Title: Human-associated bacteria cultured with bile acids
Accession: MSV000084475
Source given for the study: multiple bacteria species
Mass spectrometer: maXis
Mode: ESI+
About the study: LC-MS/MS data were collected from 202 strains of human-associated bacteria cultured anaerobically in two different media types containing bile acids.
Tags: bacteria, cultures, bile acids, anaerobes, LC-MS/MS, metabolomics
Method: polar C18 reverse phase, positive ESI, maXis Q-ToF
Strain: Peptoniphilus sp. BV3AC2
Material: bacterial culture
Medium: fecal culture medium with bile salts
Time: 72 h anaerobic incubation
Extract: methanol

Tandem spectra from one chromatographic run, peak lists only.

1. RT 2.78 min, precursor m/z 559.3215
86.0961:55 185.1637:100 199.0704:16 213.1580:27 228.1368:23 263.1406:32 266.1224:15 357.1788:18 360.1922:50 361.1985:20 435.2692:23 436.2839:19 476.8134:16 480.2732:16

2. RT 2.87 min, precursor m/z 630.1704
85.0271:16 120.0826:12 129.0550:11 153.0195:14 217.1322:15 303.0851:100 304.0918:12 325.0736:26 331.0604:14 331.1015:66 332.1011:15 419.0656:18 476.1162:34 483.1112:36

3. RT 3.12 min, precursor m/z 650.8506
86.0953:7 120.0788:13 136.0750:8 183.1495:14 201.1233:20 227.0998:9 230.1128:100 255.1795:8 300.1949:38 326.1679:7 365.2191:22 463.2492:7 594.3199:13 609.3384:10

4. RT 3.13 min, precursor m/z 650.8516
86.0957:19 173.1298:14 201.1204:26 202.1246:14 213.0843:15 230.1145:100 236.1393:10 238.1278:10 244.1394:21 252.1320:12 337.2222:24 365.2241:17 594.3227:13 595.3276:19

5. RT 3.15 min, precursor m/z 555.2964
86.0968:20 109.1112:14 183.1484:24 211.1418:51 213.0895:14 229.1527:100 230.1551:14 336.2328:11 342.2335:17 343.2386:14 358.1546:16 386.1370:12 485.2242:12 527.2737:13

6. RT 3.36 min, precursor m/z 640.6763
86.0968:8 136.0750:100 137.0797:6 147.0408:9 169.1322:7 181.0964:31 275.1009:7 292.1266:18 421.1563:7 421.1826:7 540.7599:7 541.2764:7 558.4977:6 580.3395:7

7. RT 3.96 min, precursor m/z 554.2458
181.0980:4 191.0495:4 219.9220:4 242.0156:6 256.8412:4 269.0356:4 394.8222:4 409.1434:5 413.2683:4 453.4188:5 518.2586:5 536.2350:17 537.2271:11 554.2445:100

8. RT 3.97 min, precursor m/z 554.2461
129.8519:1 224.9319:1 321.0705:1 395.2579:1 414.2697:1 421.2027:1 465.1128:1 500.2174:3 503.2554:1 518.2364:4 536.2324:13 537.2427:3 538.2324:2 554.2455:100

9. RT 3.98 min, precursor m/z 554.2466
102.0598:1 229.1560:1 286.1111:1 295.2054:1 485.2737:1 500.2218:4 503.2889:1 518.2233:3 520.2328:1 536.2328:15 537.2360:4 538.2787:1 552.2285:1 554.2465:100

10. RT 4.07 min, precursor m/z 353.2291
80.9488:15 84.0832:11 122.0725:11 141.0200:11 168.9058:12 173.1378:16 185.1339:11 228.8698:11 260.9397:13 263.1639:12 267.0323:11 285.9178:12 332.1608:12 353.2287:100

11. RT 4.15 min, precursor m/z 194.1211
77.0385:5 98.0593:4 107.0489:23 108.0524:4 124.1122:4 135.0440:100 136.0453:12 167.0563:5 170.0114:5 194.1203:9

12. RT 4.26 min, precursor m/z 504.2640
98.9914:6 120.0807:6 176.0672:5 329.1559:7 356.1149:6 383.2263:6 422.2455:5 437.2906:5 440.2435:9 479.2672:7 487.2623:5 488.3009:8 502.3134:6 504.2621:100

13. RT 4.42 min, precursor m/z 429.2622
149.0950:10 184.0872:15 212.9958:8 222.9433:7 241.9398:10 242.1616:8 282.8438:11 300.8330:12 307.0042:15 351.0413:12 354.2571:8 371.2620:9 382.8362:9 429.2570:100

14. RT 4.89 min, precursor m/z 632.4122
355.2635:100 356.2673:25 357.2684:4 373.2748:16 374.2772:6 431.2780:12 447.2409:14 448.2473:4 465.2539:25 466.2546:5 483.2617:7

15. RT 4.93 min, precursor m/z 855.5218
326.1771:8 355.2576:8 429.2335:8 431.2773:21 432.2841:8 447.2430:67 448.2505:13 453.2580:13 465.2549:60 466.2583:30 483.2598:14 484.2680:7 644.0092:6 855.5338:100

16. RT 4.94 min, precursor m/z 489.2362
80.9478:30 82.9469:29 211.1465:14 355.2563:18 393.2135:15 411.2186:18 411.2440:20 412.2242:14 429.2303:21 431.2739:100 447.2446:78 453.2617:75 454.2620:16 465.2534:65

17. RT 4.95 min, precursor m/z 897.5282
80.9477:6 400.1135:4 431.2917:5 432.2771:4 453.2556:12 454.2597:7 489.2333:100 490.2356:31 491.2364:20 492.2318:8 597.3754:4 811.8919:4 855.5082:6 861.5436:11

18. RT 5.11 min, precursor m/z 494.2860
104.1052:12 158.9612:9 169.0145:13 248.1690:10 254.1454:13 287.0044:9 310.8156:13 339.0760:9 362.2642:8 413.7894:9 474.2925:11 483.2849:10 492.2643:9 494.2859:100

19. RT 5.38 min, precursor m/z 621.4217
167.9999:8 289.9416:10 351.9640:12 393.9718:17 395.9591:7 413.9758:13 415.9675:13 455.9829:21 475.9920:19 477.9894:28 478.9840:7 540.0055:100 541.0103:8 558.0208:22

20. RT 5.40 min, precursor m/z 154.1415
90.9400:45 113.9652:87 121.0261:81 152.0079:100

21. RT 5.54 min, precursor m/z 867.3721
437.1901:6 453.1689:100 454.1681:22 455.1707:11

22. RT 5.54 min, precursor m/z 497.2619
80.9496:10 83.0587:20 84.0651:16 90.9766:24 203.0298:10 251.0597:9 277.0755:18 295.0864:9 363.8625:10 437.1930:100 438.2068:37 453.1563:16 471.1694:11 489.1725:8

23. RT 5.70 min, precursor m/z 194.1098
79.0555:5 107.0480:19 107.0714:7 108.0486:5 109.0511:6 119.9488:5 126.9658:4 131.9560:3 132.0100:7 135.0438:100 149.0621:10 150.9375:7 153.0686:4 185.9293:9

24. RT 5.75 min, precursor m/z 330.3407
77.0423:11 88.0734:10 91.0566:12 102.0938:9 128.9550:9 185.9079:8 213.8870:10 242.1337:11 242.8629:10 260.9064:10 269.8512:9 271.0541:9 313.0348:9 330.3376:100

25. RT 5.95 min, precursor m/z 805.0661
357.2793:3 415.2817:100 416.2859:22 433.2925:15 434.2963:4

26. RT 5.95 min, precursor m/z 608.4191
175.1484:3 207.1327:4 339.2692:6 357.2784:100 358.2806:28 412.2756:4 431.2478:16 432.2556:4 449.2564:19 450.2663:7 451.2620:4 467.2692:11 468.2700:4 608.4236:7

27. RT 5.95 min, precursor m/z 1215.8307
431.2551:7 437.2642:16 823.5381:100 824.5421:45 825.5490:15 829.5573:24 830.5654:6

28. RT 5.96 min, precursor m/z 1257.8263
473.2419:100 474.2432:20 475.2379:38 476.2426:9 829.5559:3 865.5338:7 866.5326:5 867.5454:6

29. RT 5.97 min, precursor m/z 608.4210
147.1191:4 215.1801:5 247.1677:4 275.2045:4 357.2791:100 358.2867:12 403.7696:6 412.7748:5 413.2316:4 431.2484:16 449.2573:33 450.2763:7 467.2692:17 468.2621:5

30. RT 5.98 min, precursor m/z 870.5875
82.9449:9 216.0613:6 306.2784:9 307.2877:6 337.2746:100 338.2786:19 437.2681:10 460.2831:26 473.2415:11 474.2406:6 475.2382:49 478.2939:66 479.2921:21 851.5630:6

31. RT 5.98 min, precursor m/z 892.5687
437.2664:23 438.2740:11 457.2327:42 458.2233:12 459.2385:9 496.2214:10 497.2271:16 500.2733:100 501.2897:16 502.2625:11 668.3346:10 845.5222:28 846.5392:15 851.5291:13

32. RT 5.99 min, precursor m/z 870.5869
306.2839:19 337.2730:100 419.2363:13 437.2666:55 460.2917:22 461.2478:14 473.2374:53 474.2414:27 475.2347:50 475.7937:14 476.2544:27 477.2909:13 478.2964:47 609.3980:14

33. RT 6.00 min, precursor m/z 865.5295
80.9462:14 82.9430:7 419.2410:8 431.2639:6 437.2612:33 438.2792:8 472.2189:8 473.2411:100 474.2463:37 475.2379:15 477.1116:6 502.2415:7 543.3533:6 825.5544:6

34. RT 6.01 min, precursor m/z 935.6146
104.1061:23 483.2473:31 484.2506:10 539.3138:4 542.3203:100 543.3295:33 544.3246:4

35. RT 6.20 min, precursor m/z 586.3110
86.0949:10 104.1074:56 146.9831:8 261.1667:6 313.2773:8 437.1970:6 454.8888:6 459.2460:100 460.2558:30 509.4038:6 518.3264:29 519.0680:8 519.3306:19 526.3316:7

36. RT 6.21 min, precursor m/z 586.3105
104.1061:47 146.9844:13 294.0024:4 313.2856:6 437.2034:11 459.0657:5 459.2526:100 460.2448:39 465.2358:8 479.3329:6 518.3271:32 519.3196:12 538.1329:5 552.2228:6

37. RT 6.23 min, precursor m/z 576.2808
90.9750:8 104.1068:58 304.9147:8 378.9145:9 390.8911:8 408.9771:8 432.1956:9 437.6878:8 459.2514:100 460.2462:16 518.3243:13 534.2855:10 573.4734:21 574.4935:35

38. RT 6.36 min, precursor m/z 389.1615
91.0529:29 94.0669:10 165.1109:10 202.1059:10 211.0309:43 229.0319:52 231.0465:10 247.0457:100 249.0443:12 287.0594:49 305.0686:51 323.0822:24 371.2820:10 387.2377:10

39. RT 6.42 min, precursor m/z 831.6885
90.9765:11 184.0736:100 226.9560:15 240.1525:10 267.8724:6 283.0157:6 315.2012:6 342.1995:8 377.2412:8 424.1747:7 556.8772:10 640.6782:7 677.3596:7 693.5160:9

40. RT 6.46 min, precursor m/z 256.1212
186.0764:5 189.0922:8 190.0961:8 196.1012:65 197.1055:30 203.1082:68 204.1186:8 205.1053:56 210.0979:10 211.8067:6 215.1084:19 215.2562:6 217.1047:53 226.1096:100

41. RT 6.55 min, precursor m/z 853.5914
226.9502:14 306.8936:16 362.9392:9 378.9160:15 440.7750:8 450.8871:8 454.8387:8 546.8422:9 579.1213:8 586.1469:9 670.6088:12 794.6013:17 801.5666:13 853.5950:100

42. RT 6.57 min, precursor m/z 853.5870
128.9525:11 186.0766:12 200.9558:14 204.0904:10 226.9521:27 242.9451:16 310.9277:33 322.9207:11 378.9305:20 446.9060:11 459.2525:11 599.1835:12 794.6038:16 853.5866:100

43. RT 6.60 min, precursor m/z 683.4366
90.9727:11 109.1036:13 158.9604:12 226.9512:12 228.9537:10 243.1439:13 272.8689:10 293.3148:10 333.3284:11 343.2587:12 356.2693:10 370.8251:10 680.4323:18 683.4365:100

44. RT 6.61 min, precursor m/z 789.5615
128.9527:7 174.9541:8 184.0733:100 200.9529:19 226.9526:25 242.9396:9 310.9403:13 375.2563:7 377.2475:7 453.1414:8 602.2744:9 668.9866:6 765.6129:6 789.5648:57

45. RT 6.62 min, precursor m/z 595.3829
145.1040:6 149.0189:8 158.9655:11 183.9893:6 184.0681:8 200.9514:22 252.8758:33 306.0387:7 312.3250:11 326.9002:11 340.3609:7 570.8946:7 592.4148:7 595.3815:100

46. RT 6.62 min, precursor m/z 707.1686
125.0055:10 175.0363:8 184.0736:100 184.8877:6 226.9502:13 229.0784:7 269.9361:7 336.9338:10 356.0637:7 437.1666:8 538.5109:6 539.3581:7 647.5461:6 707.1631:44

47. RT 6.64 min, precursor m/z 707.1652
104.1028:8 184.0736:83 200.9547:9 226.8796:8 226.9538:12 312.2885:10 346.7858:8 363.9251:7 377.2491:9 437.1962:10 577.1340:10 588.9267:10 703.4521:9 707.1694:100

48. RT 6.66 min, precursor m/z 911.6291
135.9666:14 147.0002:11 226.9513:30 336.9220:12 378.9214:17 431.9089:11 585.7408:12 587.2331:12 682.8135:13 704.7933:16 724.9850:11 773.4701:13 902.6456:12 911.6226:100

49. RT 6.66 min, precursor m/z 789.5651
86.0957:9 158.9602:9 184.0730:100 184.2218:9 186.0852:10 226.9475:13 310.9236:16 321.8706:8 378.9171:14 379.9140:8 446.9211:8 513.3026:8 514.9001:13 677.1491:8

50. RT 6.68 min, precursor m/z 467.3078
81.0304:10 120.9673:15 160.0358:13 162.9760:14 184.8867:11 231.2474:10 240.9535:13 244.8347:10 267.0967:10 284.0275:11 305.0518:15 319.1144:11 465.3364:13 467.3061:100

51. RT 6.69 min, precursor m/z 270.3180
81.0718:7 85.1036:8 123.0797:5 128.9626:9 150.0971:6 160.0462:4 184.2079:7 186.2215:16 227.1313:3 230.1110:6 254.1708:6 255.2578:8 257.0754:5 270.3180:100

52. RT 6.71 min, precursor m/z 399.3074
76.9333:5 84.0438:6 98.0992:8 125.0018:6 128.9542:10 149.9453:5 191.0142:6 298.2706:16 299.2617:5 301.1400:5 335.2774:6 343.2055:5 345.1480:7 399.3117:100

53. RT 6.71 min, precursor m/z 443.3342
128.9513:12 158.9616:5 224.8835:12 238.9050:6 241.9999:8 254.8268:4 273.2292:7 323.1469:5 343.2171:5 376.1917:7 378.2467:6 438.1753:5 441.4131:4 443.3351:100

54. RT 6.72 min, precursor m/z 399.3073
116.9737:4 121.0270:4 128.9560:7 129.0165:14 137.1331:4 139.0036:11 181.0546:4 184.8893:5 252.2627:6 298.2738:8 299.2743:4 311.2664:4 383.3022:5 399.3069:100

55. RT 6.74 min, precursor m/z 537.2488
200.9517:19 201.9568:2 271.1013:2 284.2940:2 290.9413:2 420.2264:2 463.2075:2 464.2336:2 464.9471:2 466.3614:2 468.2576:2 478.2372:9 479.2278:2 537.2485:100

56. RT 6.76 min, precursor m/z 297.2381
90.9771:100 145.0972:8 158.9636:11 175.1226:10 184.8873:19 185.8464:11 185.8962:10 187.2269:8 226.9488:7 279.1755:10 295.1590:9

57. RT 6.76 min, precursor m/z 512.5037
90.9783:13 128.9521:11 228.2325:15 238.9043:10 256.2625:89 257.2695:33 258.2754:7 274.2672:10 283.2626:100 311.3005:12 312.3047:12 343.2430:10 390.8848:7 512.4999:84

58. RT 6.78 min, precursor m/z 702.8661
86.0954:6 90.9785:17 158.9630:46 184.0749:100 184.8894:9 185.0759:9 216.9216:10 226.9523:82 226.9830:9 294.8638:7 306.9002:8 311.2954:7 362.9272:18 430.9142:17

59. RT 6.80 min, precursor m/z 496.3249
83.0599:25 90.9758:37 107.0873:10 158.9649:100 164.9225:8 213.2401:10 226.8767:8 226.9513:85 258.2787:8 358.2268:14 369.6792:7 455.3270:9 493.2314:15 496.3317:64

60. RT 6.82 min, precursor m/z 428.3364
79.0533:8 90.9772:100 97.0997:5 104.9914:6 128.9509:4 157.9730:8 158.9648:79 218.9268:6 224.8832:4 226.9527:36 311.2971:4 319.2994:9 342.9992:6 351.1739:4
